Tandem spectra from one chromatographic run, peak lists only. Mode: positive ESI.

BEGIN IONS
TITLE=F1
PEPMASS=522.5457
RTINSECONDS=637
184.0481 336
185.0668 67
269.0560 30
502.4704 28
503.3023 91
504.3206 999
505.2577 255
506.0608 24
514.6882 32
517.9929 30
END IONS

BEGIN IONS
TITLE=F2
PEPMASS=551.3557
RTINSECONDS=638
360.0825 53
401.0593 230
402.0445 96
507.0756 291
519.0571 999
520.0731 573
521.0312 158
533.0798 387
534.1873 94
536.0246 119
END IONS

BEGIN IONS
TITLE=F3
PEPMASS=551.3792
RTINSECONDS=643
401.0194 176
491.0501 80
507.1101 241
519.0396 999
520.0416 577
521.0222 179
533.2005 696
534.2324 233
534.9644 129
536.0464 105
END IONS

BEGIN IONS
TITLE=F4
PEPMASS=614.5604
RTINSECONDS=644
257.0571 46
300.9960 48
533.2649 109
567.2869 75
578.4395 42
595.0444 44
595.3610 83
596.2698 999
597.2300 470
598.1028 33
END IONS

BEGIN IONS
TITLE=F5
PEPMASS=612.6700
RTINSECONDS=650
257.0563 547
266.2407 167
273.0233 224
294.2443 170
312.2634 113
358.0487 342
566.2401 999
567.2762 374
594.2804 419
595.3003 101
END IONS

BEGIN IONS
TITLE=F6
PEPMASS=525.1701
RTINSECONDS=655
256.0401 102
269.1073 84
270.0349 999
271.0281 141
END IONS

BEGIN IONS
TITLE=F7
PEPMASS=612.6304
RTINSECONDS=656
257.0396 366
273.0255 161
294.2216 147
296.9208 128
358.0361 218
566.2719 999
567.2615 242
594.2297 344
595.2614 104
596.2855 434
END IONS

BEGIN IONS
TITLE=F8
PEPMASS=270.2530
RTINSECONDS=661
140.1156 334
155.1082 387
158.0865 855
188.9133 237
210.0218 344
227.0054 410
233.1782 508
241.0535 999
250.9507 330
252.8032 240
END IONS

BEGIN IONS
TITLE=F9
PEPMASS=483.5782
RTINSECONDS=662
217.1571 297
353.0679 186
371.1746 282
421.3546 250
439.2629 999
440.3032 353
464.2510 365
465.0973 288
465.3114 261
466.3177 213
END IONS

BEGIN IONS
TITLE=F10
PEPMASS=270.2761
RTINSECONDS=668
101.0111 110
158.1519 245
220.2401 112
224.0160 139
240.9935 999
242.0525 100
251.1575 360
252.9940 482
255.1155 192
255.9907 132
END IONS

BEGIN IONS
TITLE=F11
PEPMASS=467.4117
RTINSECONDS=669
283.0573 246
383.1975 159
422.2719 157
423.3819 159
431.1859 165
440.3763 152
449.2473 999
450.2049 307
451.2890 317
460.7789 150
END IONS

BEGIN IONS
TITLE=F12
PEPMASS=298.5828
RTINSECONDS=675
137.1212 599
179.9919 539
233.1837 388
243.0287 337
261.2606 687
263.1417 268
278.8820 270
279.0930 406
279.7570 338
280.0132 999
END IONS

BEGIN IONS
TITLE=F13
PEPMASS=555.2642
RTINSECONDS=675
405.0556 305
406.0576 124
431.0161 999
432.0203 258
433.0146 35
504.9918 32
505.9989 30
537.0151 173
538.1002 67
539.2044 40
END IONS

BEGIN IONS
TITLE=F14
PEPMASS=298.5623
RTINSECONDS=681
155.0531 472
179.9284 999
239.2093 293
245.1819 282
262.0383 273
270.1469 418
279.0966 930
279.8959 815
280.1674 242
281.1628 370
END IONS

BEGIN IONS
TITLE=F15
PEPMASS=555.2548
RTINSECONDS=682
271.0384 95
371.1461 70
405.0617 324
406.0551 74
431.0254 999
432.0133 244
493.1877 58
536.3236 65
537.0328 136
539.3797 59
END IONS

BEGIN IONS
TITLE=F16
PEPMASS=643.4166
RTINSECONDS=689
459.1871 500
467.1610 338
493.1812 428
511.1579 260
538.1733 354
599.2566 862
624.3798 999
625.1317 338
626.2814 578
641.2465 322
END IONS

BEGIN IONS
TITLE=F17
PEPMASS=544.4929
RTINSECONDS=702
173.0500 46
175.0617 130
269.0909 36
375.3399 58
377.3013 999
378.2639 286
393.2272 249
411.2865 139
412.2926 42
526.2435 64
END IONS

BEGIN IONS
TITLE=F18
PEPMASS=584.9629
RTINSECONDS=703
285.0303 124
417.0340 47
430.0425 138
433.0104 72
435.0877 72
461.0478 999
462.0252 212
547.4744 50
567.0116 99
568.0880 54
END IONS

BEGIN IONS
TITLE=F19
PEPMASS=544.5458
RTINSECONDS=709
173.0878 57
175.0979 107
213.1098 53
375.3207 58
377.2868 999
378.3440 231
393.2474 197
394.2518 67
411.2349 195
528.2944 78
END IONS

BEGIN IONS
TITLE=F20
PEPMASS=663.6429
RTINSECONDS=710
336.1232 869
337.1451 162
451.3662 168
481.0617 183
549.2376 999
550.2842 212
551.0715 181
552.0562 188
577.9280 157
608.3214 175
END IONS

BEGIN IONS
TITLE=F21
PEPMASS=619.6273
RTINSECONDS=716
349.0023 169
377.2817 209
481.0515 356
558.6121 158
577.9902 215
578.9844 256
600.3513 454
601.2007 999
602.2706 535
603.2376 422
END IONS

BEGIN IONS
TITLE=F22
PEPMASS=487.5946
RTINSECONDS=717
305.0940 425
337.2439 467
354.9908 397
393.1780 443
441.3908 827
443.3935 736
453.9284 404
468.4632 999
470.2700 846
471.2757 387
END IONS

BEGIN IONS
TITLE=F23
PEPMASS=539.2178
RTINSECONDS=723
269.0579 170
270.0298 999
271.0390 144
END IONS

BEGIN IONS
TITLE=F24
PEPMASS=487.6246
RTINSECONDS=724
367.2481 470
383.1043 434
407.2361 587
427.2816 489
441.2703 590
443.2750 522
468.3048 662
469.2475 999
470.3406 718
471.1331 495
END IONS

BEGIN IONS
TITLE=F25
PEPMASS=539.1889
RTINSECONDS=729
269.0664 181
270.0272 999
271.0147 151
END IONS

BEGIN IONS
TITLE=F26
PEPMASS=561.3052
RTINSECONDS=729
237.9598 79
292.0081 999
293.0123 139
306.1079 106
308.0951 333
520.9701 71
542.3396 83
543.2158 66
544.2006 102
545.0477 567
END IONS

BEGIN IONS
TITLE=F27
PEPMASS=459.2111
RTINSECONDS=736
315.2150 999
316.1974 215
333.2070 156
334.2186 31
END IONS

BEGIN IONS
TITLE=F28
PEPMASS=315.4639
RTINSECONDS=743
145.0797 669
171.1087 392
173.0703 704
185.0921 453
191.0510 774
199.1398 999
203.0540 375
231.0837 382
245.1087 445
296.3019 524
END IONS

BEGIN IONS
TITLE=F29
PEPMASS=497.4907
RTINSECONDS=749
283.1391 660
321.1473 504
342.0699 824
353.2731 628
373.2415 999
466.2694 458
477.9114 398
478.4232 474
479.4246 960
480.3235 778
END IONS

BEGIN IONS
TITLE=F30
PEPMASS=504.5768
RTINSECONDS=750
315.1787 999
316.1787 224
333.2053 567
334.1908 106
349.0999 38
360.2494 82
458.2853 51
459.0228 152
459.2571 56
489.2122 75
END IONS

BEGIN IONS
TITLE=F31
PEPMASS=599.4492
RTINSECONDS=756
290.9793 637
315.2388 404
371.1799 398
415.2574 289
506.4246 688
555.2299 868
562.4224 491
580.3909 599
581.3658 999
582.4292 304
END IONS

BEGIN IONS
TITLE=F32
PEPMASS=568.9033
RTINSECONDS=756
419.1042 395
445.0712 999
446.0786 216
525.0591 90
531.2484 123
549.2742 417
550.2525 198
551.0800 352
552.0307 126
567.2093 136
END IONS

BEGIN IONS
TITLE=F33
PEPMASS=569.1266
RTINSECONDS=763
419.0664 369
420.0505 77
445.0372 999
446.0236 282
469.0292 53
487.0515 70
493.0762 60
525.0505 54
551.0511 319
552.0002 111
END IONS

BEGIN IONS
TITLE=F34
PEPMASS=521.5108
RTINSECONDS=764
479.1358 89
480.0690 47
489.0467 165
490.0227 48
491.0027 999
492.0215 295
493.0190 63
504.3315 44
505.0680 125
505.9946 103
END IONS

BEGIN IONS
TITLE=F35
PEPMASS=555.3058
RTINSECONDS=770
296.2255 192
297.3157 175
327.2054 211
371.0994 238
372.1075 121
511.1935 153
535.2811 289
536.2935 292
537.3564 999
538.3849 357
END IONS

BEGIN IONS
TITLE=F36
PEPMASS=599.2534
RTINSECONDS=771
256.1444 215
519.1342 397
520.1560 210
533.0751 218
542.1970 296
555.2355 229
580.3353 221
581.3206 999
582.4071 301
589.7048 308
END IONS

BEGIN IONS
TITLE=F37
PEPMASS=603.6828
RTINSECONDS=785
352.2722 59
497.2984 109
537.8655 61
559.2042 71
583.2281 59
584.3027 114
585.2688 68
599.1848 999
600.2582 253
601.2469 118
END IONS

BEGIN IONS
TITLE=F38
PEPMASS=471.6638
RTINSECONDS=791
195.0492 342
213.1466 438
253.2289 362
385.0857 420
410.2405 520
419.1928 960
422.2408 522
429.1794 487
452.2127 999
458.8056 466
END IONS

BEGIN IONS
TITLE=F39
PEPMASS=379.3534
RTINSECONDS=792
145.0741 295
185.1587 241
199.1515 307
213.1358 256
239.1346 287
253.1680 966
255.2189 223
295.1998 729
309.2358 999
361.2458 303
END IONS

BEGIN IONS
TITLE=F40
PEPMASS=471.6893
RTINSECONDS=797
315.2238 999
339.1299 110
353.2192 132
359.2443 165
427.1812 108
431.4470 119
452.2827 248
453.2906 170
454.1730 119
455.2531 169
END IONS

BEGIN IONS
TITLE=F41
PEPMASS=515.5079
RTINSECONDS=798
259.0916 543
277.0151 521
381.2422 999
423.1780 420
450.8663 425
466.8467 491
471.3413 575
496.2852 678
497.1784 971
499.1651 424
END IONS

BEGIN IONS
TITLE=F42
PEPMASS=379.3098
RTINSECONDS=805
157.1129 262
171.0952 306
199.0817 289
239.1311 296
251.1551 325
253.1319 999
283.2153 254
293.1655 667
295.2395 628
309.1956 732
END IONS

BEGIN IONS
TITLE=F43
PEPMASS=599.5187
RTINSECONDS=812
284.9874 999
386.1341 388
479.1185 465
511.2204 789
555.0551 505
555.3646 666
579.3701 397
580.5160 929
581.2810 622
582.3280 963
END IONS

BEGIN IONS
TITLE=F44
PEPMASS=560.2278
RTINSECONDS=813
378.2973 431
378.7752 999
379.2742 664
380.2469 156
381.3411 130
401.2897 137
409.2856 132
427.3086 386
542.3113 329
543.2948 180
END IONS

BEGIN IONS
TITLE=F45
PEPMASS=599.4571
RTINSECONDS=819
285.0643 425
354.1691 277
511.1926 329
555.2457 999
564.4915 599
579.3986 303
582.2035 318
582.4852 593
583.1172 293
583.3657 246
END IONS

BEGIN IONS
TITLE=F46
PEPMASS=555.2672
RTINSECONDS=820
296.2974 999
297.2872 677
298.2556 352
300.2567 333
449.2362 439
485.3018 518
511.2224 592
536.3983 875
537.3379 350
538.3645 629
END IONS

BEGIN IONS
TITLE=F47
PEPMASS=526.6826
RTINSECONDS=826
270.2514 999
271.2648 162
282.2963 71
300.2551 190
301.2826 32
490.5052 22
508.4761 94
509.2330 27
509.4456 30
END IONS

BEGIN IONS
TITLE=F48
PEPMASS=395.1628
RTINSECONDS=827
251.1585 321
268.1598 194
269.1310 382
293.2065 373
307.2214 232
311.1810 959
325.2183 198
335.2214 140
377.2917 999
378.2612 190
END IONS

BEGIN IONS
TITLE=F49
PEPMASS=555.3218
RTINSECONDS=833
255.1784 280
296.2256 999
297.3079 905
298.3365 609
300.1472 291
467.2372 360
535.4254 318
536.3204 365
537.2144 426
538.4075 320
END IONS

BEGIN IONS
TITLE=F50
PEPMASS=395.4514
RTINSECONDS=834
251.1559 271
253.1481 141
269.2099 468
271.1740 159
293.1866 373
311.1836 866
312.1735 143
325.2098 168
377.2966 999
378.3371 183
END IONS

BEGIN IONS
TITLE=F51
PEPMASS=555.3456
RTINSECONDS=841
296.2078 369
297.2601 999
298.2472 538
301.3079 231
402.4886 232
496.4359 232
511.2046 747
537.3228 486
538.3066 356
553.2448 239
END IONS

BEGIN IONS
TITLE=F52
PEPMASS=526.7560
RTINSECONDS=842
270.2653 999
271.2521 173
272.1171 24
282.2759 72
300.2957 130
301.2556 42
357.1295 26
508.4687 68
509.3514 38
510.4623 28
END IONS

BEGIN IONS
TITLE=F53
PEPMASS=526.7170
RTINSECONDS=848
243.0797 23
270.2668 999
271.2675 239
282.2614 96
300.2682 229
301.2432 36
357.1611 23
484.1038 38
508.4971 72
509.2993 43
END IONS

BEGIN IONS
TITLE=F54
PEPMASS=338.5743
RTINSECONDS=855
109.1256 84
135.1340 112
149.1644 155
163.1593 113
177.1360 113
254.2213 99
303.2935 936
304.2913 239
321.2848 999
322.3006 224
END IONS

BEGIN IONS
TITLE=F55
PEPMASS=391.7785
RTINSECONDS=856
113.0790 115
149.0100 999
150.0208 91
166.9862 246
260.8720 66
267.1346 161
268.1414 600
269.0903 149
279.0942 322
335.2704 68
END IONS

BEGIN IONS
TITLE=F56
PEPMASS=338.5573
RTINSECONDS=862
137.1612 80
149.1089 152
163.1459 112
177.1364 95
205.1424 92
240.1362 76
303.2737 963
304.3127 261
321.2925 999
322.2725 204
END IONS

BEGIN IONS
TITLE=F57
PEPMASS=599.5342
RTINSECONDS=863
467.1293 368
511.2549 308
520.4050 262
538.4153 403
552.5339 722
553.3770 387
555.2025 464
580.4337 533
581.3118 355
582.4728 999
END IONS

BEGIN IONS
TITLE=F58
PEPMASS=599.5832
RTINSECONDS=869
371.1801 447
432.1627 821
511.2320 593
527.5220 388
538.3392 445
539.4147 426
555.3085 851
580.4241 556
581.3811 599
582.4228 999
END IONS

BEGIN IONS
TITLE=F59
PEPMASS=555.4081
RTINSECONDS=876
298.2458 783
338.2591 971
339.3481 722
371.2108 575
511.1851 999
536.3552 668
538.2427 517
539.2836 445
544.3735 394
545.8473 516
END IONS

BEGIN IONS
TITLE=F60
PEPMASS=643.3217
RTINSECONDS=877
317.1378 221
554.2687 265
581.2415 239
599.2814 487
600.1996 271
613.3745 237
624.2081 223
625.4008 999
626.2114 694
641.2836 603
END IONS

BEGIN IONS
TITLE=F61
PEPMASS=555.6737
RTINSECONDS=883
298.2968 477
338.2111 999
347.1112 345
431.0910 380
498.8344 291
510.5057 462
511.1725 693
536.3409 908
537.3842 418
544.7407 307
END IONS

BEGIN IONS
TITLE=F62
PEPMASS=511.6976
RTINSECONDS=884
256.2334 808
283.1396 999
343.1030 279
371.1141 433
377.2724 352
467.2060 470
492.3791 636
493.3102 444
495.1899 427
507.2762 587
END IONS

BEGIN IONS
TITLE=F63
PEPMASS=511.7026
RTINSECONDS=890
256.2468 999
283.2679 897
284.1600 256
327.1618 224
343.1048 729
377.3260 772
378.2295 186
467.1460 277
493.2415 312
495.2954 606
END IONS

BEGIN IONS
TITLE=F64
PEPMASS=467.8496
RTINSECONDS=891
239.0985 999
283.1494 427
354.8928 426
355.1660 270
409.2970 406
421.2519 884
423.2664 559
449.3255 436
451.2525 650
461.8239 311
END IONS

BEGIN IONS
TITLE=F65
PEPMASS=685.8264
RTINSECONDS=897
416.3681 225
511.2406 203
640.2146 999
640.3300 374
666.6409 308
667.3354 236
668.2405 324
676.0539 480
683.3256 234
683.4938 218
END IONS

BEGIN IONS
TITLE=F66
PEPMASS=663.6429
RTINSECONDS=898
336.1896 46
495.2988 355
496.2383 206
497.2933 49
549.2791 49
551.2838 916
552.2678 288
553.3094 53
607.3090 999
608.2993 342
END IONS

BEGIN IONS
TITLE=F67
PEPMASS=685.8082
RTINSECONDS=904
428.9322 354
515.2560 294
599.2247 933
600.3224 725
640.1243 562
640.3074 999
641.2648 804
669.2216 316
683.2714 329
684.2896 294
END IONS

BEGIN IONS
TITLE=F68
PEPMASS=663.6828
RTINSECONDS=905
336.1711 123
449.2240 44
495.2409 240
496.2390 222
549.2792 187
550.2855 68
551.3146 872
552.2629 320
607.3074 999
608.3232 246
END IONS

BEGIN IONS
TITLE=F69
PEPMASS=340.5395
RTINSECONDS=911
102.1043 999
116.0897 936
186.1736 799
214.1580 590
228.1615 621
242.2062 705
256.2637 420
270.1699 572
284.2941 648
321.1420 526
END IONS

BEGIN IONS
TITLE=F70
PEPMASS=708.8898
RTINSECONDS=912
551.2936 37
552.2855 29
607.3502 300
608.3182 181
663.4091 999
664.3044 303
664.5024 26
665.2840 63
END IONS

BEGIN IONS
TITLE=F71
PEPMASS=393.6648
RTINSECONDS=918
134.1288 70
199.1044 85
211.1505 95
251.1450 85
265.1643 56
267.1672 200
268.1155 999
269.1304 439
270.1558 50
335.1996 129
END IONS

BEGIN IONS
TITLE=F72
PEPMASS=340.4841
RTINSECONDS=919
109.1363 637
150.0792 505
186.1130 678
242.1876 906
256.1891 718
265.0583 634
284.2061 769
304.2347 999
321.3547 671
322.2003 522
END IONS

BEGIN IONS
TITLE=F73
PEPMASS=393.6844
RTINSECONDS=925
134.0819 89
199.1339 65
211.0984 89
213.1103 57
251.1888 62
267.1255 260
268.1526 999
269.1236 409
323.2530 74
335.2072 88
END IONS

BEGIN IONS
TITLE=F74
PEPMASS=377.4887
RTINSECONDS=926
183.0762 175
195.0901 122
251.1518 405
252.1636 128
253.1317 188
283.2101 166
293.1743 999
294.2212 215
297.1865 125
307.2446 193
END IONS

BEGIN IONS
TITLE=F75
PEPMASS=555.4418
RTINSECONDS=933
298.3371 695
327.1101 257
371.0420 448
429.4064 244
509.0861 379
510.3536 382
511.1793 999
537.2952 245
538.2844 465
539.4167 422
END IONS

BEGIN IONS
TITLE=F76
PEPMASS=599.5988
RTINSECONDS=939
349.1514 296
538.3799 458
538.7054 328
539.4349 376
552.4642 999
553.4180 683
555.2734 528
556.2825 363
580.3312 323
582.6278 488
END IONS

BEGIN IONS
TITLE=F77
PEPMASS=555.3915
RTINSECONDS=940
298.2686 739
327.2336 627
371.2548 433
467.2279 453
493.3552 332
511.2169 954
512.1714 442
536.4314 999
537.3195 301
553.2980 308
END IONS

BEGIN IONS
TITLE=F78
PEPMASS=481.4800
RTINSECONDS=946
239.0314 22
283.1172 21
325.2134 135
326.2076 31
355.1900 999
356.1770 213
357.1677 41
453.2712 33
463.2780 24
END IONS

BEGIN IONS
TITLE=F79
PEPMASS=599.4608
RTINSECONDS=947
433.2834 348
511.1519 418
537.2325 332
538.2506 360
552.4642 999
555.1537 640
555.3127 408
580.4757 557
581.3856 501
582.3771 343
END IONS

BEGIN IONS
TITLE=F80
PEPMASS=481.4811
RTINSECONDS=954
226.2172 73
239.1121 99
283.1388 282
325.2307 149
353.1852 59
355.1929 999
356.1597 113
435.2600 77
463.2504 88
465.2566 199
END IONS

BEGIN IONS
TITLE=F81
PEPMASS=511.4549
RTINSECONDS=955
256.2214 145
272.1578 160
283.1446 260
294.2652 999
295.2173 258
327.2312 149
332.3417 372
343.1017 250
467.3033 236
493.2755 179
END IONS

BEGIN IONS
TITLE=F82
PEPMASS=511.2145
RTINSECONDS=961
239.1990 126
283.0953 282
284.0949 141
294.2866 999
295.2806 223
303.0830 138
327.0806 288
332.2645 199
343.1305 130
467.2722 274
END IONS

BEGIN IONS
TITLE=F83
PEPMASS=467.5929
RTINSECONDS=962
177.0368 593
239.1171 796
259.0387 752
283.1188 551
327.3284 393
354.9808 367
421.2295 999
423.0908 365
449.2676 856
451.3164 956
END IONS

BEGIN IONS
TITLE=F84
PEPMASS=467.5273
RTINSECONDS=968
239.0633 839
259.0190 410
283.1804 891
311.1920 290
355.0118 755
403.1768 284
421.2906 744
423.1525 720
449.1434 431
451.2067 999
END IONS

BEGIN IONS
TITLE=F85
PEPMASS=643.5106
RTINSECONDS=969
283.2348 278
473.1171 999
474.2202 466
475.1625 873
476.0996 281
511.2737 380
557.2981 349
599.2515 781
600.1849 292
641.3586 312
END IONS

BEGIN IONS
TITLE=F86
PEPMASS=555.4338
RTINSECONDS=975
222.1027 373
298.2798 427
301.2874 328
311.3529 306
357.1743 335
371.1565 383
449.2154 272
511.2592 999
512.3076 291
553.3572 279
END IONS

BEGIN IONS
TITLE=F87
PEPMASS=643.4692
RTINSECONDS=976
473.1810 999
474.1416 498
475.2250 731
511.1538 241
537.3015 255
556.2017 243
599.2687 743
625.4183 292
639.3870 287
641.3898 625
END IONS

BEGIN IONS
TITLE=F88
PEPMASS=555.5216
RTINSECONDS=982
298.2569 524
301.1424 296
327.1436 378
371.2150 278
449.2007 252
493.1060 229
511.1943 999
536.5029 224
538.2855 272
539.4995 280
END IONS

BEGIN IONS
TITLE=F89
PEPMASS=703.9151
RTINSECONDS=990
232.1872 149
350.1481 999
351.1794 209
368.1565 103
419.1456 223
475.3297 108
555.1963 234
569.3512 188
577.2826 991
578.2516 124
END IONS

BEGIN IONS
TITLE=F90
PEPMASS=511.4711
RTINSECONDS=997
176.9770 331
283.0928 999
327.1618 976
343.2014 421
465.1811 374
467.1878 662
491.5067 344
493.2635 411
495.2194 494
496.3625 431
END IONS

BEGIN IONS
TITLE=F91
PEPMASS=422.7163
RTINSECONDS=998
134.0895 170
148.0775 148
322.2642 83
336.2815 999
337.2356 296
338.2475 50
350.2706 135
351.2558 89
364.2676 41
377.2384 84
END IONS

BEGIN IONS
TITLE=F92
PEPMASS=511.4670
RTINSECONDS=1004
239.0121 438
283.0863 828
327.1109 797
343.0835 458
372.0507 305
465.2782 666
467.2531 999
468.3219 346
493.3575 577
495.3661 696
END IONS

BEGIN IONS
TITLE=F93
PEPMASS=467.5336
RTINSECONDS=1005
177.1907 267
239.1105 696
259.0756 347
283.0752 424
355.1336 335
409.3112 255
421.3082 999
422.2896 244
423.2317 640
451.2979 709
END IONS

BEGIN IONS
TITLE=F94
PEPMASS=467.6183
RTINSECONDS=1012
161.0961 448
239.0381 938
259.1198 866
283.1195 999
355.0419 502
420.9248 438
421.2721 818
423.2184 639
449.3137 702
451.2395 959
END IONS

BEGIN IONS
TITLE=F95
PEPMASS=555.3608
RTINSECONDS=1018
298.2762 682
327.1639 356
370.6935 177
372.2260 236
387.0412 313
509.3431 198
511.1593 999
513.0864 187
536.4573 275
537.2859 195
END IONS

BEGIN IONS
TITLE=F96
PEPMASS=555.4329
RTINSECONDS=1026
223.0109 250
298.3038 330
327.0589 275
371.1156 954
449.0519 288
509.3082 362
511.2311 999
537.1856 262
538.5133 340
539.2999 371
END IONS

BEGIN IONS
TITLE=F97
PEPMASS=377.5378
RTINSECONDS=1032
183.1007 131
195.0816 120
251.1241 370
252.1923 108
253.1459 219
283.2251 190
293.1849 999
294.1764 248
297.1946 148
307.2069 210
END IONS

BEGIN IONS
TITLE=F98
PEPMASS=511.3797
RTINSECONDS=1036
283.1223 999
303.1017 549
327.1271 637
343.1295 602
371.2482 346
465.1841 312
465.4040 354
467.1912 792
491.2695 284
495.2878 625
END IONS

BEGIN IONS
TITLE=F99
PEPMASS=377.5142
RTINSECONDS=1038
183.0649 167
197.1156 104
251.1532 323
252.1555 129
253.1723 235
283.1782 185
293.1874 999
294.2324 143
297.1935 223
307.1796 224
END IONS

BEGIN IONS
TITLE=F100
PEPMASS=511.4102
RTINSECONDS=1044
283.1313 999
327.0507 466
327.2268 221
343.1013 831
372.9995 217
425.1532 229
442.0586 250
467.1472 638
493.4007 261
494.4723 634
END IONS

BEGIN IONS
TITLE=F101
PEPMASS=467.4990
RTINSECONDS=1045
259.0381 311
283.1707 467
385.2459 291
409.4136 283
421.2764 999
422.2539 517
423.2877 489
449.3126 340
451.0813 396
451.3239 556
END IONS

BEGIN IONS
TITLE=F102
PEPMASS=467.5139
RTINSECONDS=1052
201.1189 336
217.0842 278
239.0858 748
259.0965 513
283.1237 858
354.9781 305
421.2357 450
423.1632 595
449.2545 386
451.3854 999
END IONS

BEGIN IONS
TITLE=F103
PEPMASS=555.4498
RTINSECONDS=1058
298.2457 825
327.1432 399
371.1320 720
379.1784 338
387.2164 369
467.1562 296
511.2003 999
512.2921 404
537.1898 608
539.3828 395
END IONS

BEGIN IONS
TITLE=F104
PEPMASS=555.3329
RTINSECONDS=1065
298.3265 999
300.2769 262
371.2636 263
423.2094 384
458.4913 394
467.2469 420
511.2333 685
531.5303 534
544.2820 331
544.7423 503
END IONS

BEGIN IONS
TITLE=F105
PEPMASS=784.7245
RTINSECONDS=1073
504.3547 933
528.3945 955
529.3392 801
601.4362 778
626.7971 743
682.4326 790
739.0696 999
763.1559 895
765.2839 879
771.4309 773
END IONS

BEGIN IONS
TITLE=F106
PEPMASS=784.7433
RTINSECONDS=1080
503.3658 411
527.2269 416
527.4420 453
528.4075 999
529.0284 412
639.3252 476
741.0073 435
744.7717 478
774.3348 672
782.6458 507
END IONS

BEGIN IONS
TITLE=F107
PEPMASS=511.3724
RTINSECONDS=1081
327.2145 418
377.2854 354
450.2075 448
467.1662 999
469.0214 531
483.4175 444
491.8040 489
493.0923 379
495.1814 418
502.8057 336
END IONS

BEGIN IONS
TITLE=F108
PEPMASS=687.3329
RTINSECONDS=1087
547.4554 354
640.3326 762
641.2654 455
643.3035 999
644.2924 460
667.5645 475
668.3406 950
669.4075 643
670.3679 448
685.4826 329
END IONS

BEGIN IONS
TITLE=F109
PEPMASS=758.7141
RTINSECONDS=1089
503.2911 615
642.0580 490
654.5220 559
673.2753 563
710.2830 999
734.7369 763
737.9774 562
740.5375 883
755.4510 640
756.5485 527
END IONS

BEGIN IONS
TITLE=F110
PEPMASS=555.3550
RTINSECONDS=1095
298.2883 574
456.8038 264
467.9307 286
478.8344 328
493.2874 528
511.2131 999
538.3828 400
539.0156 610
539.5162 442
543.3889 295
END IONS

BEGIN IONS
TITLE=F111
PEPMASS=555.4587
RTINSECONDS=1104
405.1412 383
427.9287 241
455.2249 229
467.1635 565
480.2106 217
493.1976 379
511.2440 999
512.2022 243
544.0491 223
546.0607 210
END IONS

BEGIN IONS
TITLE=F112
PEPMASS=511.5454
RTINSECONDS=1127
450.1673 468
490.1953 545
492.5865 787
493.3040 737
495.1455 508
500.5335 594
503.0742 457
503.4832 508
504.1180 999
504.5819 713
END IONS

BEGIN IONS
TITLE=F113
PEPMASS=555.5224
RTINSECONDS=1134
361.8496 924
362.8266 776
449.2350 547
491.2231 576
506.8032 681
509.9497 532
510.9536 582
511.2399 999
512.0513 615
546.2418 591
END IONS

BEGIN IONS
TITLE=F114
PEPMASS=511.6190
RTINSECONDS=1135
447.0782 615
467.1708 999
480.2752 619
489.4112 869
490.1078 606
492.1683 679
493.1435 955
494.2218 563
499.0537 567
501.6562 610
END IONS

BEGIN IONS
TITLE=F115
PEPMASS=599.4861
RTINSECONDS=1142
433.4279 266
467.1469 385
540.8994 656
543.4678 291
553.3348 426
555.1858 262
557.5751 161
561.5551 410
567.9595 999
581.1812 711
END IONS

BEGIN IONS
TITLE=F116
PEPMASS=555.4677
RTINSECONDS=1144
404.7097 525
430.9281 344
463.0548 475
497.0842 442
511.2087 790
515.5850 577
531.7717 372
537.6470 342
538.2826 999
553.8392 457
END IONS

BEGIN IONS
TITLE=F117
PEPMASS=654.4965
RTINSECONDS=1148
186.1347 287
196.0706 999
210.1450 994
214.0687 615
228.1318 527
328.0928 422
527.1559 412
541.1425 499
583.3658 253
626.2750 343
END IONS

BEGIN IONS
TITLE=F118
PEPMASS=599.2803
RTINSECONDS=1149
301.1156 794
317.0531 493
476.1469 627
509.5216 711
537.2723 525
538.6155 602
540.1786 810
555.3342 623
574.9282 615
596.2098 999
END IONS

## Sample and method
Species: Fungi
MS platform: amaZon X
Preparation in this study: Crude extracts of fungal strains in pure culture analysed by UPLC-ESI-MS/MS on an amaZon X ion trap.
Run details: method: UPLC-ESI-MS/MS, amaZon X; setting: root endosphere isolate; material: crude extract of pure fungal culture
Study: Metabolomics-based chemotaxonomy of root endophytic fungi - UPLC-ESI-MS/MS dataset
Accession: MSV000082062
